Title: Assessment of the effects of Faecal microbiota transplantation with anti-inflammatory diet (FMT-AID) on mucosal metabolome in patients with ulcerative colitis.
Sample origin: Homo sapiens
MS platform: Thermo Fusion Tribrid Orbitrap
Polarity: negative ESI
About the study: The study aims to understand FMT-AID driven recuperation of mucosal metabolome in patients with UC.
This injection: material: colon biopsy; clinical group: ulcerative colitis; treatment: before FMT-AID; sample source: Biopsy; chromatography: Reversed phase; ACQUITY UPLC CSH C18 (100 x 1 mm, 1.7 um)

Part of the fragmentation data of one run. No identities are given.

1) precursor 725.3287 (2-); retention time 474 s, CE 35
725.324 <10000>, 115.051 <4915>, 716.319 <2252>, 181.097 <2007>,
164.071 <1713>, 715.819 <1295>, 113.071 <1220>, 145.061 <1037>,
224.139 <934>, 339.165 <918>, 97.040 <714>, 128.034 <616>,
96.008 <583>, 403.197 <574>, 237.135 <551>, 147.044 <540>,
195.113 <539>, 222.123 <530>, 240.134 <507>, 180.102 <502>,
127.051 <470>, 277.165 <467>, 73.040 <422>, 359.208 <394>,
116.054 <343>, 295.175 <316>, 80.591 <314>, 182.101 <304>,
165.074 <273>, 472.698 <264>, 238.119 <262>, 255.145 <262>,
198.124 <257>, 340.169 <240>, 643.284 <235>, 223.108 <234>

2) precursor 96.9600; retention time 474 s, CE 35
96.959 <10000>, 78.958 <4614>, 79.957 <3638>, 94.779 <135>,
58.859 <134>, 65.593 <133>, 56.822 <132>, 52.156 <126>,
68.283 <119>, 61.249 <118>, 52.498 <105>

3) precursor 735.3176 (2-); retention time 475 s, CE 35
735.313 <10000>, 173.465 <3254>, 115.050 <2625>, 726.309 <2006>,
181.097 <885>, 113.071 <789>, 164.071 <626>, 128.035 <575>,
145.061 <566>, 425.179 <523>, 224.139 <476>, 173.474 <475>,
339.166 <471>, 483.185 <461>, 96.008 <404>, 644.268 <392>,
81.701 <339>, 97.040 <303>, 73.040 <297>, 653.275 <284>,
277.167 <256>, 222.122 <249>, 117.702 <246>, 403.194 <238>,
359.206 <235>, 127.050 <234>, 455.223 <232>, 879.095 <231>,
98.024 <216>, 84.085 <205>, 165.073 <205>, 144.083 <203>,
606.585 <203>, 147.044 <201>, 71.381 <197>, 129.232 <194>

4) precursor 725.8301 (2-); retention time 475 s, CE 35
725.825 <10000>, 115.051 <4900>, 716.819 <2109>, 181.097 <1951>,
164.071 <1798>, 113.071 <1416>, 716.317 <1405>, 145.061 <1117>,
224.139 <1045>, 73.040 <875>, 96.008 <754>, 97.040 <742>,
147.044 <714>, 222.123 <576>, 339.166 <575>, 180.102 <551>,
195.113 <543>, 237.135 <539>, 359.207 <507>, 173.469 <500>,
182.101 <484>, 340.170 <473>, 240.134 <446>, 127.051 <441>,
153.102 <429>, 403.197 <425>, 116.054 <397>, 194.130 <373>,
165.074 <342>, 128.035 <320>, 96.960 <319>, 223.108 <312>,
138.055 <305>, 212.139 <291>, 238.119 <259>, 114.018 <259>

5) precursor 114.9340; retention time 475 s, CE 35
114.933 <10000>, 97.931 <7661>, 83.055 <972>, 88.973 <840>

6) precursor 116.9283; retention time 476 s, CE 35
99.925 <10000>, 116.928 <9180>, 100.925 <432>, 73.029 <197>

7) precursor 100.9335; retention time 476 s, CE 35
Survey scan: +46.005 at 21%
100.933 <10000>, 61.979 <8105>, 93.942 <7544>

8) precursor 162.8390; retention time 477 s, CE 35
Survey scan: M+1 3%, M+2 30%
162.838 <10000>, 119.049 <586>, 51.022 <537>, 146.911 <518>,
83.906 <473>

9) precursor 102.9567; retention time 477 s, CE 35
77.885 <10000>, 96.991 <9731>, 58.027 <9395>, 80.005 <9297>

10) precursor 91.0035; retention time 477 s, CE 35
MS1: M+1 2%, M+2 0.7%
52.243 <10000>, 73.727 <8477>, 82.650 <8140>, 74.818 <8018>,
67.513 <7676>

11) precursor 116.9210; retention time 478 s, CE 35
99.925 <10000>, 100.925 <397>, 73.029 <128>

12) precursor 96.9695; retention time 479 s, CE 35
78.958 <10000>, 79.957 <6695>, 50.641 <274>, 72.514 <245>,
59.319 <237>, 71.459 <224>

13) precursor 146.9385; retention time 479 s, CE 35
61.988 <10000>, 102.931 <3123>, 89.024 <1885>, 51.903 <1011>

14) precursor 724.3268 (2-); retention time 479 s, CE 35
724.321 <10000>, 115.051 <2524>, 715.316 <2458>, 181.097 <1124>,
164.071 <919>, 403.196 <691>, 113.071 <670>, 224.139 <559>,
145.061 <517>, 339.165 <456>, 277.166 <393>, 96.008 <390>,
147.044 <382>, 128.034 <327>, 237.135 <322>, 240.134 <317>,
173.470 <308>, 97.040 <293>, 222.123 <293>, 80.479 <277>,
359.207 <272>, 195.113 <269>, 706.313 <266>, 295.176 <253>,
73.040 <241>, 80.482 <233>, 127.050 <233>, 633.278 <228>,
292.165 <218>, 322.157 <216>, 180.102 <205>, 715.818 <191>,
78.958 <181>, 651.290 <181>, 255.144 <179>, 98.024 <175>

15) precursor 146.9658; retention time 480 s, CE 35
61.988 <10000>, 102.931 <3704>, 100.933 <1788>, 146.965 <1342>,
102.948 <1307>, 82.877 <978>, 74.002 <970>, 125.005 <950>,
60.045 <932>, 50.001 <905>, 90.095 <886>, 136.842 <869>

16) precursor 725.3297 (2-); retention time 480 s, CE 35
725.324 <10000>, 173.469 <7617>, 115.051 <5444>, 715.816 <2480>,
181.097 <2280>, 716.316 <2277>, 164.071 <1650>, 113.071 <1644>,
339.165 <1504>, 128.034 <1272>, 224.140 <1133>, 145.061 <862>,
472.695 <742>, 147.045 <737>, 195.112 <734>, 180.102 <688>,
404.197 <674>, 222.123 <668>, 317.124 <665>, 329.178 <661>,
1170.716 <649>, 127.050 <636>, 240.134 <634>, 138.055 <632>,
54.344 <627>, 390.347 <626>, 403.196 <617>, 96.008 <615>,
967.842 <613>, 122.778 <609>, 109.502 <604>, 1440.194 <596>,
78.958 <591>, 78.801 <588>, 237.134 <585>, 420.366 <581>

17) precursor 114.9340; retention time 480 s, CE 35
97.931 <10000>, 114.933 <8721>, 83.116 <687>, 91.070 <643>

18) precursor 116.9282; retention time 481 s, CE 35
99.925 <10000>, 116.928 <9932>, 100.925 <540>, 73.029 <148>

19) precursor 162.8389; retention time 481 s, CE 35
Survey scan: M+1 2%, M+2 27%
162.838 <10000>, 67.447 <446>, 106.519 <440>, 99.779 <417>,
104.267 <389>, 126.131 <376>, 58.799 <371>, 60.103 <363>,
97.730 <356>, 62.970 <339>, 50.793 <337>

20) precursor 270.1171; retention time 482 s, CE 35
202.108 <10000>, 209.892 <651>, 69.008 <639>, 210.948 <620>,
226.929 <600>, 266.316 <579>, 246.931 <563>, 105.005 <553>,
225.135 <550>

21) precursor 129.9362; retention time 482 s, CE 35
61.988 <10000>, 88.040 <3452>, 59.006 <1312>

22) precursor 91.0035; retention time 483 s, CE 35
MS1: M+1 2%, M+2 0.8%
65.101 <10000>, 85.344 <9640>, 63.442 <8628>

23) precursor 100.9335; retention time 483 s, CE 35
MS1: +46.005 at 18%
77.672 <10000>, 100.933 <9561>, 77.525 <9541>, 89.095 <9106>,
75.293 <8867>, 50.888 <8628>, 79.678 <8447>

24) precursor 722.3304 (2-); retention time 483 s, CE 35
722.326 <10000>, 241.118 <9375>, 713.320 <5825>, 197.128 <3640>,
704.316 <2246>, 394.208 <1364>, 240.134 <1061>, 96.008 <798>,
437.202 <791>, 173.465 <730>, 638.277 <652>, 713.824 <640>,
207.040 <626>, 128.035 <603>, 222.124 <600>, 321.108 <551>,
180.102 <534>, 152.071 <516>, 130.087 <484>, 103.051 <467>,
695.312 <410>, 166.086 <408>, 656.289 <391>, 534.218 <385>,
541.261 <334>, 80.258 <326>, 196.061 <293>, 277.118 <285>,
351.202 <276>, 227.114 <274>, 182.092 <273>, 376.198 <266>,
339.118 <250>, 233.128 <245>, 166.098 <238>, 141.103 <211>

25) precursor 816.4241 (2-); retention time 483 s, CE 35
128.035 <10000>, 816.419 <6421>, 256.129 <5010>, 212.139 <3027>,
145.097 <2866>, 127.051 <882>, 698.867 <679>, 124.040 <620>,
184.108 <590>, 167.045 <488>, 257.132 <438>, 129.038 <401>,
113.071 <397>, 698.364 <383>, 794.406 <342>, 167.082 <339>,
807.412 <339>, 114.055 <337>, 792.408 <327>, 238.082 <317>,
793.904 <303>, 184.072 <292>, 240.097 <289>, 82.029 <276>,
195.077 <271>, 173.470 <261>, 98.024 <258>, 185.092 <258>,
742.893 <249>, 195.113 <228>, 266.150 <223>, 185.056 <208>,
90.712 <204>, 156.113 <203>, 116.034 <199>, 720.879 <194>

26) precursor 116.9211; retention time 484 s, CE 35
99.925 <10000>, 100.925 <522>, 73.029 <261>

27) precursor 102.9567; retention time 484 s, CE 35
66.448 <10000>, 74.961 <9717>, 84.713 <9409>, 59.198 <9194>,
51.703 <8315>, 74.152 <7441>

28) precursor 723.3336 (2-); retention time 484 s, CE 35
241.118 <10000>, 723.328 <7983>, 197.128 <4753>, 714.322 <3447>,
713.821 <2681>, 242.122 <2673>, 240.134 <1525>, 96.008 <1403>,
705.319 <1169>, 222.124 <1165>, 704.818 <1142>, 128.035 <1068>,
198.132 <1068>, 394.207 <1053>, 130.087 <950>, 173.467 <837>,
395.210 <768>, 207.040 <757>, 166.086 <704>, 152.071 <685>,
321.108 <648>, 180.102 <514>, 103.051 <453>, 437.201 <448>,
209.092 <430>, 696.310 <414>, 127.051 <412>, 196.060 <406>,
179.117 <375>, 223.108 <359>, 639.278 <342>, 638.273 <329>,
82.029 <327>, 657.283 <326>, 695.807 <321>, 182.092 <315>

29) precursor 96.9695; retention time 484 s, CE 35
78.958 <10000>, 79.957 <6576>, 50.067 <268>, 66.909 <243>

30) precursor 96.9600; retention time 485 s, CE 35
96.959 <10000>, 78.958 <5283>, 79.957 <3701>, 52.798 <156>,
75.866 <153>, 76.572 <145>, 63.818 <142>, 64.785 <132>

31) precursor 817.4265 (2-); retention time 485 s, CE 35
128.035 <10000>, 173.469 <5596>, 817.422 <5229>, 256.129 <4680>,
145.097 <3291>, 212.139 <2151>, 129.038 <1718>, 257.132 <1024>,
127.050 <871>, 146.100 <743>, 184.108 <735>, 167.045 <725>,
213.143 <681>, 727.878 <597>, 113.071 <574>, 82.029 <551>,
743.395 <547>, 124.040 <546>, 185.093 <465>, 1207.881 <451>,
408.247 <442>, 110.499 <441>, 164.463 <441>, 1226.868 <426>,
813.737 <424>, 51.789 <419>, 801.057 <406>, 291.445 <403>,
155.045 <392>, 60.427 <392>, 133.356 <381>, 175.266 <371>,
117.416 <358>, 123.765 <352>, 72.341 <349>, 61.403 <347>

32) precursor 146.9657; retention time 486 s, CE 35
61.988 <10000>, 102.931 <3555>, 61.239 <1348>, 79.511 <1201>,
83.140 <1114>, 78.249 <1080>, 72.604 <1013>, 94.838 <1004>,
73.654 <944>

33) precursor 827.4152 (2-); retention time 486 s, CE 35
827.410 <10000>, 173.471 <6440>, 278.110 <5371>, 128.034 <4353>,
804.895 <2671>, 805.399 <2185>, 127.050 <2101>, 184.072 <1967>,
1620.177 <1769>, 1343.115 <1664>, 193.946 <1659>, 66.512 <1576>,
395.620 <1558>, 1091.596 <1483>, 155.839 <1461>, 326.218 <1451>,
456.716 <1428>, 97.507 <1427>, 96.557 <1379>, 64.852 <1368>,
71.804 <1307>, 53.247 <1302>, 61.478 <1302>, 530.623 <1300>,
116.627 <1251>, 57.418 <1168>

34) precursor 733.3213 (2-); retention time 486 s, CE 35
241.118 <10000>, 173.468 <5659>, 724.310 <3989>, 197.129 <3879>,
128.034 <3604>, 100.273 <2085>, 691.512 <2006>, 623.109 <1955>,
212.376 <1910>, 161.451 <1884>, 570.114 <1844>, 477.846 <1831>,
195.078 <1795>, 269.996 <1785>, 56.654 <1767>, 179.357 <1746>,
96.960 <1722>, 52.805 <1697>, 85.899 <1673>, 117.206 <1663>,
97.679 <1540>, 58.813 <1478>, 63.759 <1453>, 60.510 <1415>

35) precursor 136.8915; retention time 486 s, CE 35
136.891 <10000>, 93.034 <5522>, 99.925 <1812>, 78.958 <797>

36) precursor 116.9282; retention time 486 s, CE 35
99.925 <10000>, 116.928 <9551>, 100.925 <533>, 73.029 <195>

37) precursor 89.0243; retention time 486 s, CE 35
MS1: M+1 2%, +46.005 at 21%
89.024 <10000>, 68.974 <515>

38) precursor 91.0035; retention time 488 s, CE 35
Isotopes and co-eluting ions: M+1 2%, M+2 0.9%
75.616 <10000>, 85.708 <9870>, 56.263 <9381>

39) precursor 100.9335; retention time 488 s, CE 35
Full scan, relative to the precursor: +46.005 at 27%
59.169 <10000>, 51.802 <9517>, 52.106 <9482>, 61.030 <9473>,
54.472 <9375>, 50.471 <8706>, 53.714 <8218>

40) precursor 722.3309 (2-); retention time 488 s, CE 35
722.324 <10000>, 241.118 <7988>, 713.319 <4548>, 197.129 <2810>,
173.467 <2357>, 704.313 <1776>, 240.134 <1180>, 394.207 <1151>,
128.034 <811>, 149.999 <626>, 638.273 <602>, 695.309 <591>,
437.202 <569>, 166.087 <542>, 321.108 <532>, 1342.392 <518>,
222.123 <499>, 130.087 <474>, 305.312 <458>, 96.008 <443>,
579.268 <432>, 749.138 <420>, 632.116 <414>, 79.166 <411>,
76.310 <405>, 1417.519 <402>, 105.089 <393>, 401.329 <374>
